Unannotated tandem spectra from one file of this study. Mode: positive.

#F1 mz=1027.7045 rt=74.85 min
large (above 25% of base peak): m/z 104.107, 522.355, 544.336, 545.339, 1027.703
medium (5-25%): m/z 184.070, 480.342, 546.346, 548.372
small (below 5%): m/z 485.261, 506.361, 523.364

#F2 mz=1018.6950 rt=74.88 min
large (above 25% of base peak): m/z 1018.690
medium (5-25%): m/z 104.107, 184.072, 496.339, 497.340, 522.353, 523.358, 544.336
small (below 5%): m/z 498.339, 502.316, 524.359, 534.345, 600.443, 988.591

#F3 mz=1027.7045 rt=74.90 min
large (above 25% of base peak): m/z 544.334, 545.339
medium (5-25%): m/z 104.107, 522.354, 1027.705
small (below 5%): m/z 480.339, 523.354, 535.358, 546.342, 548.368

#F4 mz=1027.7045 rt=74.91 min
large (above 25% of base peak): m/z 544.335, 545.339
medium (5-25%): m/z 104.106, 485.262, 522.354, 1027.698
small (below 5%): m/z 184.072, 545.179, 546.337

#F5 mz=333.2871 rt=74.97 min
large (above 25% of base peak): m/z 331.138, 333.288
medium (5-25%): m/z 45.034, 89.060, 96.972, 133.982, 146.989, 149.002, 162.009, 167.014, 203.052, 216.058, 238.061, 329.115

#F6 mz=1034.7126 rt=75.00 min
large (above 25% of base peak): m/z 544.335
medium (5-25%): m/z 104.108, 522.355, 545.338, 1034.708
small (below 5%): m/z 485.261, 502.325, 523.359, 570.348, 802.008

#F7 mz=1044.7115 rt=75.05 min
large (above 25% of base peak): m/z 1044.706
medium (5-25%): m/z 104.107, 522.353, 523.358
small (below 5%): m/z 86.097, 184.072, 504.340, 505.344, 544.335, 545.341, 625.454, 626.458, 1023.672

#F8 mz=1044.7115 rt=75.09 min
large (above 25% of base peak): m/z 1044.705
medium (5-25%): m/z 104.107, 522.354, 523.357, 544.335
small (below 5%): m/z 105.110, 184.072, 185.075, 504.343, 545.337, 625.454, 626.454, 1023.670, 1024.668

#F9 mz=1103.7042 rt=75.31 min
large (above 25% of base peak): m/z 104.107, 532.332, 1103.702
medium (5-25%): m/z 594.349
small (below 5%): m/z 482.358, 483.362, 504.339, 533.339, 535.271, 574.330, 574.369, 595.352, 986.697, 1019.679

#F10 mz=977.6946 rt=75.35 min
large (above 25% of base peak): m/z 482.357, 977.691
medium (5-25%): m/z 104.107, 496.341, 504.341
small (below 5%): m/z 184.069, 445.264, 482.301, 483.366, 497.342, 505.350, 585.455, 599.436, 743.522

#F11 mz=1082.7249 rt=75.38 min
large (above 25% of base peak): m/z 504.341, 1082.720
medium (5-25%): m/z 104.109, 184.075, 510.356, 511.354, 544.331, 572.367, 573.373
small (below 5%): m/z 505.341, 532.336, 595.354, 644.387, 985.685

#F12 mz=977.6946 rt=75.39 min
large (above 25% of base peak): m/z 482.358, 977.691
medium (5-25%): m/z 104.106, 496.338, 504.343
small (below 5%): m/z 105.109, 184.074, 483.368, 505.342, 585.459, 599.441

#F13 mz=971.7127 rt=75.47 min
large (above 25% of base peak): m/z 504.340, 505.344
medium (5-25%): m/z 104.106, 445.265, 506.344, 532.335
small (below 5%): m/z 105.110, 446.271, 507.349

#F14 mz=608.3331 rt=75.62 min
large (above 25% of base peak): m/z 120.966, 248.064, 481.230
medium (5-25%): m/z 184.071, 361.271, 383.254, 482.238, 608.330
small (below 5%): m/z 195.001, 249.067, 463.220

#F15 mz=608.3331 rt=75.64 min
large (above 25% of base peak): m/z 120.965, 248.064, 481.231
medium (5-25%): m/z 184.072, 361.272, 383.254, 608.332
small (below 5%): m/z 100.111, 482.233

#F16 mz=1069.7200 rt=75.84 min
large (above 25% of base peak): m/z 548.370, 1069.715
medium (5-25%): m/z 104.106, 184.072, 522.354, 549.374, 570.351, 571.355
small (below 5%): m/z 86.097, 518.325, 523.349, 530.354, 572.358

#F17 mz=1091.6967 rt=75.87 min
large (above 25% of base peak): m/z 570.351, 1091.696
medium (5-25%): m/z 104.107, 544.338, 548.365, 571.354
small (below 5%): m/z 86.097, 184.073, 1065.670

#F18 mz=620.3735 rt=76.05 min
large (above 25% of base peak): m/z 146.981, 184.072, 561.294, 620.369
medium (5-25%): m/z 86.096, 415.317, 437.302, 562.293
small (below 5%): m/z 133.102, 438.300

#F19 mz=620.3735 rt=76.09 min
large (above 25% of base peak): m/z 146.981, 184.072, 561.294, 620.371
medium (5-25%): m/z 86.096, 415.320, 437.301, 562.293
small (below 5%): m/z 104.107

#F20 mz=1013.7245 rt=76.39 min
large (above 25% of base peak): m/z 546.351, 547.354
medium (5-25%): m/z 184.071, 524.368, 525.370, 548.359
small (below 5%): m/z 104.106, 481.256, 1013.722

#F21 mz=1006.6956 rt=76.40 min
large (above 25% of base peak): m/z 524.369, 525.373
medium (5-25%): m/z 184.071, 526.373

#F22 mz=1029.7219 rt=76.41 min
large (above 25% of base peak): m/z 546.353, 1029.721
medium (5-25%): m/z 184.071, 506.358, 524.369, 547.356, 548.360
small (below 5%): m/z 86.094, 147.981, 363.278, 508.375, 563.328, 812.023

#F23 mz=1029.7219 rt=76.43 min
large (above 25% of base peak): m/z 546.352, 1029.720
medium (5-25%): m/z 184.073, 506.359, 508.374, 524.371, 547.353, 548.356
small (below 5%): m/z 104.105, 146.980, 494.357, 506.278, 522.349, 525.369

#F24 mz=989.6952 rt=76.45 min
large (above 25% of base peak): m/z 524.369
medium (5-25%): m/z 184.071, 508.375, 525.376

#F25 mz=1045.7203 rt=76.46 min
large (above 25% of base peak): m/z 524.369, 1045.718
medium (5-25%): m/z 104.106, 184.071, 522.349, 525.375, 1037.718
small (below 5%): m/z 488.279, 490.355, 504.328, 508.373, 530.350, 546.349, 563.314

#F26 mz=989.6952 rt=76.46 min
large (above 25% of base peak): m/z 508.375, 524.368
medium (5-25%): m/z 104.106, 184.071, 525.372
small (below 5%): m/z 509.371

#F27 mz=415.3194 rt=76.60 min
large (above 25% of base peak): m/z 97.064, 109.064, 397.309, 415.316
medium (5-25%): m/z 81.070, 95.085, 97.100, 109.100, 163.148, 201.163, 271.203, 299.235, 369.312, 379.291

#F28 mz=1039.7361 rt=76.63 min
large (above 25% of base peak): m/z 530.358, 546.350, 547.353
medium (5-25%): m/z 104.106, 184.072, 529.343, 531.353, 571.350, 1039.723
small (below 5%): m/z 487.339, 524.373, 528.342, 544.330, 548.362

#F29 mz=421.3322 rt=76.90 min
large (above 25% of base peak): m/z 57.070, 69.071, 83.085, 95.086, 105.070, 161.132, 343.299, 357.311, 361.307, 367.299, 375.326, 385.308, 403.320, 403.348

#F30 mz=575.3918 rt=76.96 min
large (above 25% of base peak): m/z 184.072, 575.390
medium (5-25%): m/z 147.112, 165.090, 185.076
small (below 5%): m/z 84.080, 86.096, 104.108, 109.100, 130.086, 161.131, 281.106, 557.385, 557.443

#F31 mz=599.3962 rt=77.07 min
large (above 25% of base peak): m/z 104.107, 184.072, 319.193, 599.388
medium (5-25%): m/z 105.109, 185.075, 581.374
small (below 5%): m/z 258.105, 320.195, 531.357

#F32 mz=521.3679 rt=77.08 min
large (above 25% of base peak): m/z 184.072
medium (5-25%): m/z 104.107, 185.076, 339.248, 521.373
small (below 5%): m/z 86.096, 347.293, 504.340

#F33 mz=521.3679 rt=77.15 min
large (above 25% of base peak): m/z 184.072
medium (5-25%): m/z 104.107, 185.075, 347.293
small (below 5%): m/z 57.071, 69.070, 189.162, 207.173, 504.342

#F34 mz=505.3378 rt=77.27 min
large (above 25% of base peak): m/z 462.266
medium (5-25%): m/z 86.097, 145.996, 342.305, 444.252, 447.283, 461.265, 463.269
small (below 5%): m/z 84.041, 164.006, 195.136, 198.083, 253.141, 469.397

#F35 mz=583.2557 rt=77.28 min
large (above 25% of base peak): m/z 93.067, 184.072, 251.115, 297.123, 299.129, 560.805, 583.253
medium (5-25%): m/z 102.127, 130.972, 227.114, 281.996, 297.760, 491.355
small (below 5%): m/z 275.177

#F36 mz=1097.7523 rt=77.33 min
large (above 25% of base peak): m/z 1097.746
medium (5-25%): m/z 104.106, 574.385
small (below 5%): m/z 184.068, 524.364, 525.368, 556.340, 575.391

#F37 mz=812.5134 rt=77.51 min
large (above 25% of base peak): m/z 104.107, 524.369
medium (5-25%): m/z 184.072, 506.357, 525.373, 578.289, 681.389
small (below 5%): m/z 86.097, 224.973, 579.294, 812.505

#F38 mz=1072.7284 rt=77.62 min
large (above 25% of base peak): m/z 546.350, 1072.721
medium (5-25%): m/z 104.106, 524.371, 547.355, 548.354, 549.354
small (below 5%): m/z 487.275, 489.291, 562.320, 653.484, 805.028, 1067.180, 1070.713

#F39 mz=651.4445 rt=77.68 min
large (above 25% of base peak): m/z 184.072, 651.442
medium (5-25%): m/z 185.076

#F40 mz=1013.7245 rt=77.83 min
large (above 25% of base peak): m/z 524.370, 546.351, 547.355
medium (5-25%): m/z 104.108, 548.358
small (below 5%): m/z 549.359

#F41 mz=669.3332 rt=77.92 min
large (above 25% of base peak): m/z 613.266, 669.329
medium (5-25%): m/z 181.026, 313.116, 369.179, 557.205, 614.273
small (below 5%): m/z 83.049, 189.028, 235.118, 268.995, 283.109, 371.220, 378.721

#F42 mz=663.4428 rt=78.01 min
large (above 25% of base peak): m/z 184.072, 663.441
medium (5-25%): m/z 185.075
small (below 5%): m/z 86.096

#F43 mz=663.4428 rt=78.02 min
large (above 25% of base peak): m/z 184.072, 663.441
medium (5-25%): m/z 185.076
small (below 5%): m/z 86.096

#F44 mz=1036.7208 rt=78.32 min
large (above 25% of base peak): m/z 546.351, 572.369
medium (5-25%): m/z 104.106, 518.323, 573.373
small (below 5%): m/z 574.379

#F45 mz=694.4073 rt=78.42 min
large (above 25% of base peak): m/z 511.337, 635.328, 694.403
medium (5-25%): m/z 86.097, 146.980, 184.073, 636.332
small (below 5%): m/z 104.106, 121.100, 177.094, 263.236, 469.234, 512.343, 662.433

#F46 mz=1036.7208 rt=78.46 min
large (above 25% of base peak): m/z 572.367
medium (5-25%): m/z 104.107, 546.349, 573.370
small (below 5%): m/z 544.338

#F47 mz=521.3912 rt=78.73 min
large (above 25% of base peak): m/z 184.072
medium (5-25%): m/z 104.106, 185.076, 485.383, 503.406
small (below 5%): m/z 57.070, 81.070, 95.086, 467.376, 475.381, 503.347, 504.345

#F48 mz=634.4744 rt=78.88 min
large (above 25% of base peak): m/z 634.472
medium (5-25%): m/z 184.072, 340.252
small (below 5%): m/z 95.048, 104.106, 140.066, 185.072, 222.061, 317.206, 318.209, 339.249, 354.232, 507.248, 584.235

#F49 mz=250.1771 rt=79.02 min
large (above 25% of base peak): m/z 57.072, 82.072, 98.984, 109.100, 119.084, 135.116, 151.004, 162.093, 216.975, 250.180
medium (5-25%): m/z 81.070, 136.987, 145.103, 149.026

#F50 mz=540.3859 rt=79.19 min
large (above 25% of base peak): m/z 104.107, 258.109, 508.374
small (below 5%): m/z 184.072, 504.414, 509.375, 522.364

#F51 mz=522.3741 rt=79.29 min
large (above 25% of base peak): m/z 104.107, 184.072, 522.373
medium (5-25%): m/z 504.342
small (below 5%): m/z 86.096, 185.075, 394.301, 468.389, 504.410

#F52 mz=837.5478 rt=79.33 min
large (above 25% of base peak): m/z 837.542
medium (5-25%): m/z 654.476, 778.468
small (below 5%): m/z 86.097, 174.058, 184.071, 509.378, 590.218, 653.468, 655.478, 777.465, 779.468, 801.524, 802.521

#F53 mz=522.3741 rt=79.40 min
large (above 25% of base peak): m/z 104.107, 184.072, 522.381
medium (5-25%): m/z 241.140, 242.143, 504.345
small (below 5%): m/z 86.097, 109.100, 123.116, 124.998, 185.076

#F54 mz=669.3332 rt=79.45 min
large (above 25% of base peak): m/z 613.266, 669.331
medium (5-25%): m/z 83.049, 181.025, 184.074, 313.121, 369.180, 486.363, 557.203, 610.353, 611.333
small (below 5%): m/z 86.097, 189.030, 487.334

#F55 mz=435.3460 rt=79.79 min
large (above 25% of base peak): m/z 389.340, 435.342
medium (5-25%): m/z 81.070, 83.086, 97.101, 121.102, 123.115, 159.118, 375.323, 390.341, 399.323, 417.335
small (below 5%): m/z 109.101, 131.085

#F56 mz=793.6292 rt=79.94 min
large (above 25% of base peak): m/z 221.174, 250.176, 266.171
medium (5-25%): m/z 81.018, 220.165, 222.182, 249.167, 294.164, 362.300, 408.304
small (below 5%): m/z 192.133, 206.152, 248.162, 617.470

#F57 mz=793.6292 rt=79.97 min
large (above 25% of base peak): m/z 221.174
medium (5-25%): m/z 81.018, 184.073, 185.073, 220.167, 250.178, 251.176, 266.171, 347.136, 362.298, 510.388, 688.753, 734.402, 735.369

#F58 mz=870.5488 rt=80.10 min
large (above 25% of base peak): m/z 870.544
medium (5-25%): m/z 184.072, 687.484, 811.470
small (below 5%): m/z 86.098, 299.135, 540.370, 571.255, 583.249, 584.254, 585.260, 586.263, 812.474, 852.528

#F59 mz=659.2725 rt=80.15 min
large (above 25% of base peak): m/z 295.106, 581.237
medium (5-25%): m/z 462.202, 537.247, 582.241
small (below 5%): m/z 253.097, 297.118, 613.263

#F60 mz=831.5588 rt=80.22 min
large (above 25% of base peak): m/z 184.073, 831.554
medium (5-25%): m/z 547.354, 648.487, 772.480, 813.543, 814.552
small (below 5%): m/z 185.074, 501.351, 546.348, 795.533

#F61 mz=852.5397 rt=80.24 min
large (above 25% of base peak): m/z 793.460, 852.534
medium (5-25%): m/z 86.096, 184.074, 669.471
small (below 5%): m/z 56.050, 277.209, 568.337, 670.473, 794.461, 834.527

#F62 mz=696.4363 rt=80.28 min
large (above 25% of base peak): m/z 184.072, 337.272, 637.348
medium (5-25%): m/z 86.096, 142.026, 219.175, 338.277, 478.291, 513.355, 638.352, 664.452
small (below 5%): m/z 146.981, 342.129, 514.351

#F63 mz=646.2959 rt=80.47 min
large (above 25% of base peak): m/z 295.105, 495.230, 582.241, 614.265
medium (5-25%): m/z 253.096, 296.110, 299.137, 462.197, 463.202, 494.227, 538.250, 581.235, 583.248
small (below 5%): m/z 493.213

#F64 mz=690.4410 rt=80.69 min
large (above 25% of base peak): m/z 184.072, 507.364, 631.358, 690.437
medium (5-25%): m/z 86.096, 632.360
small (below 5%): m/z 71.051, 146.981, 347.085, 395.312, 508.366

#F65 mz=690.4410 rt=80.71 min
large (above 25% of base peak): m/z 184.072, 507.364, 631.357, 690.438
medium (5-25%): m/z 86.097, 632.361
small (below 5%): m/z 395.314, 508.369

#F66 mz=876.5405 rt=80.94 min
large (above 25% of base peak): m/z 876.535
medium (5-25%): m/z 184.071, 693.466, 817.460
small (below 5%): m/z 86.096, 157.062, 453.307, 454.331, 694.471, 705.374, 818.465, 844.549, 858.581, 869.596

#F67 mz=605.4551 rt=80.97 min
large (above 25% of base peak): m/z 184.073
medium (5-25%): m/z 569.397, 587.369, 587.424, 587.466
small (below 5%): m/z 98.984, 149.132, 545.448, 573.373

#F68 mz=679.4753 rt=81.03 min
large (above 25% of base peak): m/z 184.072, 679.473
medium (5-25%): m/z 185.075

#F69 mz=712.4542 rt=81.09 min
large (above 25% of base peak): m/z 184.072, 712.452
medium (5-25%): m/z 653.376
small (below 5%): m/z 104.106

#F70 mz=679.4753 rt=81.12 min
large (above 25% of base peak): m/z 184.072, 679.472
medium (5-25%): m/z 185.075
small (below 5%): m/z 86.095

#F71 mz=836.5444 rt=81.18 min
large (above 25% of base peak): m/z 777.466, 836.538
medium (5-25%): m/z 86.095, 184.072, 653.476
small (below 5%): m/z 115.075, 158.088, 185.076, 630.367, 718.491, 759.431, 778.445, 800.517, 818.539

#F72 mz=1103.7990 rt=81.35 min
large (above 25% of base peak): m/z 1103.797
medium (5-25%): m/z 104.107, 184.071, 552.400
small (below 5%): m/z 270.142, 523.445, 534.385, 563.426, 574.378, 575.387, 585.403, 655.427, 948.058, 1033.557

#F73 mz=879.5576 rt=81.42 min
large (above 25% of base peak): m/z 879.554
medium (5-25%): m/z 86.096, 184.072, 696.487, 820.477
small (below 5%): m/z 125.000, 323.970, 506.350, 695.480, 697.495, 727.223, 819.474, 821.485, 861.604

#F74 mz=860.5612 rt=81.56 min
large (above 25% of base peak): m/z 860.559
medium (5-25%): m/z 184.072, 677.478, 801.478, 842.586
small (below 5%): m/z 337.232, 459.346, 460.346, 589.409, 659.482, 713.396, 769.465, 802.482, 824.581

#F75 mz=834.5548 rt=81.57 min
large (above 25% of base peak): m/z 184.072, 775.452
medium (5-25%): m/z 86.096, 651.459, 676.455, 776.455, 798.561, 816.568
small (below 5%): m/z 104.106, 185.074

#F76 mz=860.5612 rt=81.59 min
large (above 25% of base peak): m/z 860.560
medium (5-25%): m/z 184.072, 801.480, 842.579
small (below 5%): m/z 86.097, 185.075, 337.232, 589.405, 677.474, 678.490, 713.399, 772.471, 802.489, 824.563

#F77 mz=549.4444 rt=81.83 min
large (above 25% of base peak): m/z 353.268
medium (5-25%): m/z 83.088, 97.104, 104.111, 121.104, 157.088, 165.092, 233.229, 251.203, 269.175, 354.271, 513.437, 517.378, 531.445

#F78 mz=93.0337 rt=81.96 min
large (above 25% of base peak): m/z 51.039, 77.057
medium (5-25%): m/z 53.018, 64.049, 65.056, 66.062, 91.071

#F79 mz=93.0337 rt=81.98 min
large (above 25% of base peak): m/z 51.039, 77.057
medium (5-25%): m/z 64.994, 65.058, 66.065

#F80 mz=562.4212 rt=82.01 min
large (above 25% of base peak): m/z 104.127, 283.210, 339.270
medium (5-25%): m/z 86.115, 281.193, 282.196
small (below 5%): m/z 123.138, 125.019, 184.092, 247.184

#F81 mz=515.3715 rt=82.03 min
large (above 25% of base peak): m/z 237.168
medium (5-25%): m/z 265.200, 293.230, 301.235
small (below 5%): m/z 238.170, 247.190, 273.204

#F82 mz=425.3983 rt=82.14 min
large (above 25% of base peak): m/z 57.073, 69.072, 71.088, 83.088, 85.104, 95.088, 97.103, 109.104, 123.119, 125.134, 149.135, 181.160
medium (5-25%): m/z 91.059, 111.120

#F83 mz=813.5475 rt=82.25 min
large (above 25% of base peak): m/z 184.074, 754.470, 813.544
medium (5-25%): m/z 630.479, 778.533, 796.547
small (below 5%): m/z 86.099, 104.109, 185.079, 629.475, 753.467, 755.470, 777.529, 795.534

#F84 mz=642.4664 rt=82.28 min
large (above 25% of base peak): m/z 459.400, 583.392, 642.465
medium (5-25%): m/z 86.098, 146.982, 458.397, 582.390, 584.395
small (below 5%): m/z 184.074, 624.447

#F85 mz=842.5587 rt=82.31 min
large (above 25% of base peak): m/z 783.479, 842.554
medium (5-25%): m/z 86.097, 184.073, 659.484
small (below 5%): m/z 660.486, 784.484, 806.563, 824.578

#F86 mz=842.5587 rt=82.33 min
large (above 25% of base peak): m/z 783.478, 842.554
medium (5-25%): m/z 86.096, 184.073, 659.485, 824.576
small (below 5%): m/z 660.483, 783.417, 784.480, 806.563, 825.566

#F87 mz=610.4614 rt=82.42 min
large (above 25% of base peak): m/z 165.090
medium (5-25%): m/z 182.080, 205.122, 277.217, 279.232, 557.453, 575.466
small (below 5%): m/z 81.070, 95.085, 389.340, 403.353, 429.371

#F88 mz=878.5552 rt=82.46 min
large (above 25% of base peak): m/z 878.550
medium (5-25%): m/z 695.485, 819.474
small (below 5%): m/z 59.074, 86.096, 184.073, 185.074, 696.487, 801.417, 820.470, 823.173, 860.556

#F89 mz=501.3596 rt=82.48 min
large (above 25% of base peak): m/z 148.013, 501.357
medium (5-25%): m/z 149.020
small (below 5%): m/z 57.070, 72.081, 81.070, 110.034, 203.065, 403.274, 414.304, 415.317, 483.381

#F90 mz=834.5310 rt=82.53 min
large (above 25% of base peak): m/z 184.072, 775.450, 834.529
medium (5-25%): m/z 185.075, 651.460, 816.563
small (below 5%): m/z 86.096, 125.001, 186.074, 397.243, 497.345, 554.339, 776.445, 798.554

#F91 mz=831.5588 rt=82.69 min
large (above 25% of base peak): m/z 184.073, 831.556
medium (5-25%): m/z 104.106, 185.075, 813.544, 814.555
small (below 5%): m/z 795.530

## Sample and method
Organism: Homo sapiens
Instrument: 6545 Q-TOF LC/MS
Study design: The study tests how chromatographic conditions affect compound identification in untargeted metabolomics of human samples. HILIC and reversed-phase LC were compared while varying injection volume, sample dilution, gradient length and iterative acquisition.
Data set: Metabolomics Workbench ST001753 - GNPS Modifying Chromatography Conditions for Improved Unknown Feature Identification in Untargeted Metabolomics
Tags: GNPS
